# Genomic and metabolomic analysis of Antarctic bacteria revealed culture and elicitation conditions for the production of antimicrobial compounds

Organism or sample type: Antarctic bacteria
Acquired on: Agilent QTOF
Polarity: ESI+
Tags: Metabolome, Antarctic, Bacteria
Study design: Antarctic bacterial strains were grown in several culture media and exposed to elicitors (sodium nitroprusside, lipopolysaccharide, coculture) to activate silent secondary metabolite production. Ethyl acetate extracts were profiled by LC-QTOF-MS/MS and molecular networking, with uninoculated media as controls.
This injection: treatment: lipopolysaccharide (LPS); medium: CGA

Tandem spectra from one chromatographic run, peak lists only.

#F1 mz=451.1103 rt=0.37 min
Major (> 20 %)	62.9794, 80.9466, 104.9905, 163.0150, 172.9902
Moderate (5–20 %)	88.9747, 88.9961, 96.0771, 119.0063, 126.9698, 132.9673, 154.9603, 164.0192, 190.8526, 237.0524
Minor (≤ 5 %)	230.8261

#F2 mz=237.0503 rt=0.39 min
Major (> 20 %)	55.0165, 68.9619, 132.0666
Minor (≤ 5 %)	137.9080

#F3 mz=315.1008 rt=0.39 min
Major (> 20 %)	56.9661, 81.0977
Moderate (5–20 %)	116.0611
Minor (≤ 5 %)	99.9654

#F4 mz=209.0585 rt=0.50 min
Major (> 20 %)	60.9865
Moderate (5–20 %)	55.0168, 55.9347, 56.9632, 70.9434
Minor (≤ 5 %)	59.9306, 62.9831, 102.0437

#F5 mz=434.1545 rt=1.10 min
Major (> 20 %)	53.0281, 60.0322, 81.0175, 136.9956
Moderate (5–20 %)	55.0063, 58.0528, 86.0433, 106.9916, 109.0078, 123.0195, 145.0655, 150.0232
Minor (≤ 5 %)	70.0511, 79.0377, 82.0206, 127.0608, 132.0149, 137.9991

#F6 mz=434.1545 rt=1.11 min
Major (> 20 %)	60.0274, 81.0107, 136.9861
Moderate (5–20 %)	53.0233, 58.0126, 58.0508, 70.0462, 86.0383, 106.9818, 108.9978, 123.0108, 137.9884, 150.0121
Minor (≤ 5 %)	54.0264, 82.0179, 97.0473, 99.0229, 100.0070

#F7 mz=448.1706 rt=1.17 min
Major (> 20 %)	81.0251, 137.0089
Moderate (5–20 %)	53.0327, 56.0432, 58.0590, 84.0346, 109.0169, 138.0113
Minor (≤ 5 %)	55.0117, 57.0269, 59.0607, 74.0514, 83.0538, 86.0498, 101.0598, 107.0014, 170.1182, 194.0590

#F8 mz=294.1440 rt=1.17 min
Major (> 20 %)	53.0321, 55.0123, 56.0432, 58.0583, 81.0253
Moderate (5–20 %)	56.0068, 57.0262, 57.0449, 58.0209, 82.0278, 85.0359, 89.0253, 94.0300, 96.0448, 106.9988, 109.0132, 121.0154, 137.0176

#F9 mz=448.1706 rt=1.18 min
Major (> 20 %)	58.0585, 137.0087
Moderate (5–20 %)	53.0327, 56.0426, 81.0244, 84.0342, 86.0519, 109.0166, 138.0108
Minor (≤ 5 %)	55.0114, 57.0284, 74.0525, 75.0813, 101.0583, 107.0004, 113.0614, 192.0428, 194.0609

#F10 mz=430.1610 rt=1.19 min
Major (> 20 %)	81.0248, 109.0158, 137.0089
Moderate (5–20 %)	53.0333, 55.0113, 56.0426, 58.0591, 84.0359, 107.0009, 138.0110
Minor (≤ 5 %)	56.0159, 57.0276, 85.0669, 101.0625, 110.0194, 136.0220, 141.0882, 164.0517

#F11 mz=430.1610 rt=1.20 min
Major (> 20 %)	81.0240, 137.0066
Moderate (5–20 %)	53.0320, 55.0108, 56.0424, 57.0268, 58.0578, 106.9988, 109.0147
Minor (≤ 5 %)	70.0588, 75.0862, 82.0275, 84.0339, 85.0652, 101.0570, 113.0585, 114.0955, 136.0221

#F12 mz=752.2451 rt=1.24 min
Major (> 20 %)	98.0594, 114.0905, 185.0338, 197.0343, 301.0254, 331.0364, 332.0457, 342.0514, 347.0293, 360.0630, 361.0669, 404.0815
Moderate (5–20 %)	123.0911, 168.0094, 195.0200, 231.9664, 346.0387, 388.0571

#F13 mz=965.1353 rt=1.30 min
Major (> 20 %)	325.9496, 331.0349, 332.0297, 347.0544, 348.0577, 383.0054, 483.0674, 537.9962
Moderate (5–20 %)	246.9915, 291.0044, 384.0083, 426.0094, 450.0288, 465.0569, 484.0727, 493.9619, 536.9879, 538.9987

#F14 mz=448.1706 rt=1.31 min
Major (> 20 %)	74.0635, 137.0296
Moderate (5–20 %)	56.0517, 58.0680, 81.0369, 109.0339, 138.0316
Minor (≤ 5 %)	53.0403, 55.0196, 57.0354, 75.0955, 86.0632, 107.0171

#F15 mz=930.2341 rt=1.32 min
Major (> 20 %)	291.0046, 325.9486, 332.0326, 347.0539, 383.0063
Moderate (5–20 %)	246.9923, 289.9944, 292.0049, 292.0416, 304.0339, 326.9516, 331.0342, 348.0610, 364.9972, 384.0143, 426.0152, 465.0564, 483.0671

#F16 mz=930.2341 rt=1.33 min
Major (> 20 %)	291.0046, 325.9492, 331.0321, 332.0293, 347.0532, 348.0574, 383.0053, 483.0681
Moderate (5–20 %)	246.9876, 289.9934, 304.0351, 326.9522, 327.9504, 349.0584, 364.9953, 426.0085, 465.0564, 484.0706

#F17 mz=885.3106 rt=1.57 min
Major (> 20 %)	194.0807, 285.1069, 303.1125, 438.1433
Moderate (5–20 %)	101.0702, 137.0232, 141.1013, 163.0173, 218.0619, 219.0895, 245.0749, 247.0795, 255.0422, 259.0864, 277.1093, 281.0206, 302.1258, 439.1414

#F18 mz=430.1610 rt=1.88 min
Major (> 20 %)	58.0517, 81.0143, 109.0019, 136.9927
Moderate (5–20 %)	53.0259, 55.0057, 56.0368, 57.0208, 84.0258, 106.9872, 137.9935
Minor (≤ 5 %)	69.0171, 70.0463, 75.0735, 85.0563, 86.0405, 110.0052, 136.0076

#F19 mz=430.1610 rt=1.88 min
Major (> 20 %)	58.0518, 81.0152, 109.0033, 136.9922
Moderate (5–20 %)	53.0252, 55.0056, 56.0367, 106.9870, 137.9972
Minor (≤ 5 %)	55.9995, 57.0213, 68.0333, 82.0178, 84.0251, 86.0387, 101.0476, 110.0058, 164.0296

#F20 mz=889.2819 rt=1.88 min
Major (> 20 %)	316.0557, 317.0586, 460.0248, 461.0277
Moderate (5–20 %)	215.0271, 301.9548, 342.0384, 402.9821, 442.0198, 452.0353, 459.0246, 617.1157, 618.1071
Minor (≤ 5 %)	385.9576, 416.0385, 441.0162, 443.0069, 459.0495

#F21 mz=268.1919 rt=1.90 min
Major (> 20 %)	66.0323, 77.0203, 80.0309, 91.0191, 91.0325, 93.0350, 107.0350, 117.0291, 118.0368, 119.0416, 128.0303, 154.0283, 166.0271, 167.0353, 168.0423, 169.0475
Moderate (5–20 %)	51.0113, 139.0219

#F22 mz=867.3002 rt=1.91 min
Major (> 20 %)	136.9699, 280.9094, 284.9889, 302.9944, 437.9701, 438.9671
Moderate (5–20 %)	56.0260, 58.0416, 101.0290, 162.9501, 175.9958, 191.9862, 193.0215, 194.0035, 219.0034, 244.9715, 254.9427, 302.0070

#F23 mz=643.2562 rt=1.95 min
Major (> 20 %)	60.0704, 69.0639, 69.0990, 84.0822, 99.0975, 102.0965, 109.0713, 124.1254, 126.1044, 159.1820, 195.1457, 299.2401
Moderate (5–20 %)	97.1086, 127.1008, 139.1080, 141.1633, 181.1391, 281.2219

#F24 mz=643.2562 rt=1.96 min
Major (> 20 %)	55.0788, 60.0686, 72.0736, 83.0949, 84.0762, 87.0783, 107.1302, 125.1193, 137.0778, 143.1383, 153.1280, 157.1299, 171.1446, 185.1697, 195.1436, 197.1487, 210.1785, 281.2201

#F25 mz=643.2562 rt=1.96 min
Major (> 20 %)	58.0894, 60.0717, 109.0710, 123.0925, 195.1518, 196.1461, 198.1542, 213.1676, 222.2413, 281.2185, 413.6771
Moderate (5–20 %)	69.0618, 88.0835, 102.0957, 127.0815, 127.1030, 171.1566, 181.1376

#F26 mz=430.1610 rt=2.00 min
Major (> 20 %)	56.0424, 58.0584, 81.0246, 109.0169, 137.0086
Moderate (5–20 %)	53.0326, 55.0115, 57.0270, 82.0275, 86.0489, 91.0413, 93.0583, 105.0604, 107.0012, 119.0728, 138.0122
Minor (≤ 5 %)	109.0843, 210.0635

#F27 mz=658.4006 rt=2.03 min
Major (> 20 %)	55.0468, 56.0440, 60.0374, 69.0616, 72.0728, 74.0514, 86.0874, 98.0489, 125.0550, 126.0403, 153.0478, 185.0690
Moderate (5–20 %)	57.0267, 73.0758, 82.0559, 153.1110, 159.0902, 212.0763

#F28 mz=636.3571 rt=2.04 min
Major (> 20 %)	52.9931, 69.0256, 110.0073, 127.0334, 128.0160, 192.0392, 197.0259, 222.1607, 227.0846, 233.1021, 253.1234, 275.0852, 291.1302, 319.1222, 337.1322, 360.1535, 378.1562, 394.1438

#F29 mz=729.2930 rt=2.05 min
Major (> 20 %)	195.0614, 281.0996
Moderate (5–20 %)	72.0835, 82.0380, 109.0264, 127.0373, 196.0609, 213.0698, 282.0983, 367.1243, 367.1416
Minor (≤ 5 %)	144.0752, 245.1224, 283.0978, 299.0986, 356.0228, 368.1448, 385.1451

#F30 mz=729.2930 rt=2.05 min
Major (> 20 %)	195.0422, 196.0453, 213.0479, 281.0710, 282.0720
Moderate (5–20 %)	69.0254, 81.0620, 127.0194, 283.0800, 299.0773, 367.1049, 368.0922
Minor (≤ 5 %)	141.0567, 173.0241, 194.9163, 195.9892, 284.0753, 454.1190
